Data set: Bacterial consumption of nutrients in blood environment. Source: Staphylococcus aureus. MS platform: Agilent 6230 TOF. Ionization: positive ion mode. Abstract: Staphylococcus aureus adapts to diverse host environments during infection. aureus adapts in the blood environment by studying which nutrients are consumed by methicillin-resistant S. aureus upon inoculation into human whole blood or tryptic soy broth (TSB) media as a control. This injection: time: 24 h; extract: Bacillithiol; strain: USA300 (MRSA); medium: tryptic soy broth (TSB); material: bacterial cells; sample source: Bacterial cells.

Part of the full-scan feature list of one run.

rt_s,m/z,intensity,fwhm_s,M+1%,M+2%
639,445.312,8.1e4,16,23,9
639,58.065,6.1e4,23,-,-
640,104.107,2.4e7,26,8,-
640,243.190,2.0e6,13,12,34
640,207.211,3.0e5,10,12,1
643,60.080,2.0e5,104,4,-
647,321.207,1.1e5,19,-,-
656,391.177,1.9e5,5,19,-
659,231.176,2.9e5,7,13,2
660,247.172,1.6e5,41,16,2
660,253.158,1.0e5,7,17,-
662,223.080,8.6e4,5,-,-
663,268.108,3.4e5,6,13,-
663,462.214,2.4e5,6,23,4
663,368.186,1.2e5,7,20,-
664,181.103,1.5e5,53,-,-
665,198.117,7.5e4,50,-,-
666,353.162,5.5e4,6,16,-
667,140.073,5.7e5,50,-,-
669,367.245,2.1e5,63,-,-
669,131.118,1.4e5,43,-,-
669,339.147,7.9e4,6,-,-
670,291.137,6.7e4,5,-,-
671,310.158,6.1e4,7,-,-
675,325.130,1.7e5,5,18,-
675,302.213,5.3e4,6,-,-
677,304.157,1.5e5,6,23,6
678,230.191,1.3e5,6,-,-
679,397.188,2.4e5,5,18,-
681,261.095,2.9e5,50,10,-
681,318.173,2.5e5,5,-,-
688,319.137,1.1e5,23,15,-
690,424.199,5.3e5,6,19,3
691,132.004,7.5e4,70,-,-
692,283.077,1.2e5,47,-,-
692,149.020,5.4e4,69,-,-
693,142.135,1.3e5,7,-,-
693,495.235,9.8e4,6,24,7
693,324.104,5.4e4,48,-,-
694,190.049,7.9e4,73,-,-
695,735.407,2.0e5,7,42,11
695,713.425,1.2e5,7,41,11
696,198.163,6.4e4,9,-,-
696,173.033,5.5e4,71,8,-
697,90.977,1.3e5,70,-,-
701,156.080,1.9e6,5,8,1
701,178.062,3.9e5,5,-,-
701,394.183,7.4e4,5,21,8
701,246.150,6.3e4,7,-,-
703,149.130,2.0e5,63,-,-
704,555.370,8.0e4,6,33,8
705,260.167,1.7e5,6,-,-
706,175.123,1.3e6,5,8,-
706,200.180,3.5e5,8,13,1
706,282.149,7.1e4,6,-,-
707,133.098,4.1e6,5,-,-
707,116.071,4.3e5,5,-,-
707,371.203,1.9e5,6,17,7
707,70.065,1.8e5,6,7,-
707,155.079,1.4e5,5,-,-
707,115.086,7.1e4,6,-,-
711,229.160,2.2e5,18,17,-
712,147.115,7.8e6,7,8,-
712,130.087,3.8e5,7,-,-
712,84.081,3.5e5,9,-,-
712,385.219,3.4e5,6,19,7
712,169.096,1.3e5,8,8,-
712,315.207,5.6e4,4,-,-
713,296.123,7.6e5,5,13,6
714,258.116,6.8e5,7,10,2
715,174.127,3.7e6,7,9,1
716,280.099,1.1e6,9,9,2
716,196.110,2.0e5,7,-,-
718,90.507,1.2e5,7,-,-
719,196.185,2.0e5,6,-,-
719,111.057,1.9e5,19,-,-
719,111.021,1.8e5,4,-,-
719,119.567,1.5e5,20,16,-
719,90.547,1.1e5,7,-,-
719,131.535,1.1e5,7,-,-
719,99.052,9.6e4,39,-,-
719,102.553,8.3e4,18,-,-
719,112.018,7.1e4,7,-,-
719,185.070,6.9e4,7,-,-
721,599.395,2.2e5,6,33,7
721,300.206,8.5e4,6,37,-
721,635.372,5.4e4,6,37,43
722,188.144,3.7e6,9,11,1
723,240.212,1.7e5,6,18,-
726,196.110,1.7e5,8,-,-
726,226.196,9.7e4,8,16,-
728,110.020,7.3e4,24,-,-
731,94.574,4.4e5,7,-,-
731,115.087,2.0e5,8,-,-
731,210.126,1.5e5,14,-,-
731,123.595,1.1e5,8,-,-
734,599.396,3.0e5,7,34,8
734,300.206,6.0e4,7,32,-
740,202.160,4.7e6,8,12,1
740,161.131,3.9e6,9,9,-
